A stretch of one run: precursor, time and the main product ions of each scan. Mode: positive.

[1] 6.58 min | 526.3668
strong (>30%): 142.0261
medium (5-30%): 75.0259 104.1087 114.0341 117.0700 132.1019 133.1079 134.0450 135.1222 147.1164 159.1029 162.1443 163.1137 174.0524 201.0351 201.1332 202.1940 272.1860 291.2369 311.1873 319.1902 349.1481 368.3376 370.1360 377.0264 437.7310 448.2326 453.3239 473.5090 475.7153 489.4482 500.3492 511.3181 514.5262 523.3386 523.3804

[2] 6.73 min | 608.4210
strong (>30%): 357.2798 413.2392 431.2473 449.2584 467.2672 608.4224
medium (5-30%): 161.1323 175.1470 215.1869 247.1719 261.1812 289.2143 357.2170 358.2836 395.2195 403.2722 412.2801 414.2399 421.2766 432.2464 450.2591 468.2676 599.4114 599.9131
weak (<5%): 181.1181 275.1975 375.3034 435.2440 447.2489 590.9121

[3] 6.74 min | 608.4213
strong (>30%): 357.2801 431.2465 449.2558 608.4230
medium (5-30%): 147.1195 149.1314 215.1756 221.1569 263.2035 321.2545 339.2708 358.2832 402.2636 403.2748 413.2368 414.2391 432.2544 447.2475 450.2647 465.2497 467.2679 485.2784 590.4080 599.4157 599.9253
weak (<5%): 135.1153 275.1998 395.2249 403.7699 412.7648 590.9109

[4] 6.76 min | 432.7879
strong (>30%): 357.2799 358.2785 412.2675 412.7740 413.2337 421.2780 431.2453
medium (5-30%): 111.0449 135.0786 135.1188 149.1344 177.1651 203.1855 221.1502 235.1718 236.2829 240.1321 243.2186 247.1657 339.2737 359.2969 393.2162 394.2650 395.2302 395.7754 403.2062 403.2742 412.9634 413.2875 414.2361 415.2858 416.2619 421.7860 422.2789 425.3068 430.2433

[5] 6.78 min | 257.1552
strong (>30%): 225.1351 234.1394 243.1433 246.1499
medium (5-30%): 95.0850 107.0792 109.1006 121.1055 132.0473 135.1236 144.0621 151.0701 151.1514 161.0631 178.0914 184.0905 184.1133 188.1100 189.0468 191.1078 192.1736 195.1029 199.0691 216.1248 223.0927 226.1397 233.1256 235.1449 237.1073 237.1373 246.1225
weak (<5%): 135.1046

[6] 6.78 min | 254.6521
strong (>30%): 93.0695 105.0684 107.0839 111.1205 119.0189 121.1042 145.1090 161.0758 162.0854 172.0723 177.0866 178.0912 183.0354 184.0911 189.0428 195.1148 196.0939 203.0939 213.0836 216.0587 217.0787 217.1934 224.8802 225.1298 234.1386 234.1818 239.2435 242.1382 243.1361 245.1527 246.1558 247.9715 249.0863

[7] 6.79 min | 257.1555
strong (>30%): 225.1365 234.1404 243.1382 246.1472
medium (5-30%): 83.0839 109.0997 115.0575 119.0847 152.0201 163.0717 171.0888 178.0942 183.1024 184.0962 193.1016 199.1075 207.0533 207.1342 212.1287 212.9780 224.8322 225.0920 237.1406 242.0903 245.8873 246.0516 257.1534

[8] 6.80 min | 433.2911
strong (>30%): 357.2764 412.2256 412.2722 421.2773 421.7692 431.2480
medium (5-30%): 121.1046 143.0816 149.1347 169.1284 185.1296 216.1859 219.1800 221.1592 229.1674 260.1859 275.1092 275.1974 358.2760 359.2898 368.2803 395.0150 395.2261 403.2491 403.7744 412.7416 412.7815 413.1722 413.2362 413.2773 414.2388 414.7771 415.2729 415.3212 418.9741 422.2825

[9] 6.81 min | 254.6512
strong (>30%): 107.0914 137.0341 155.8822 156.0781 164.1962 165.0929 197.1042 213.9231 225.1354 234.1396 243.1446
medium (5-30%): 95.0860 121.0561 147.1158 150.0195 157.0018 157.0993 159.0678 161.1324 177.0890 179.0480 199.8173 203.1447 206.1011 207.1252 225.2572 227.9403 235.0364 235.0932 237.1796 239.1710 240.9747 243.1095 247.1230 253.1119

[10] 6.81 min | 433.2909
strong (>30%): 243.2162 357.2823 358.2806 395.2289 403.2705 412.2725 412.7878 413.2408 421.2768 421.7801 422.2827 431.2458
medium (5-30%): 86.0938 101.1026 110.1094 119.0869 120.0879 127.0754 131.0925 135.0794 142.0351 143.0815 159.1211 215.1449 235.1391 249.1883 313.1730 357.2116 377.7333 395.2637 396.2416 413.0685 415.2026 415.2768 417.3018 421.0489

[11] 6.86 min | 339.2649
strong (>30%): 337.2390 339.2652
medium (5-30%): 83.0875 86.0963 111.0052 130.9606 143.0850 163.1100 167.0869 175.1466 184.1747 195.1198 197.1317 199.1144 209.1134 215.1846 222.1924 227.1696 235.1813 241.1978 250.1770 265.1305 271.1444 277.1357 306.1863 310.1692 319.1260 321.1642 321.2652 322.2613 324.2465

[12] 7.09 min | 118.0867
strong (>30%): 118.0859
medium (5-30%): 105.5190

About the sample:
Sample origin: Mus musculus
Mass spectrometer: maXis
Preparation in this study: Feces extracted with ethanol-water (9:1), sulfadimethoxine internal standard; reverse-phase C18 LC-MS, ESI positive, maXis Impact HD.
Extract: ethanol-water (9:1)
Method: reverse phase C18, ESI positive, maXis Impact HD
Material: feces
Study: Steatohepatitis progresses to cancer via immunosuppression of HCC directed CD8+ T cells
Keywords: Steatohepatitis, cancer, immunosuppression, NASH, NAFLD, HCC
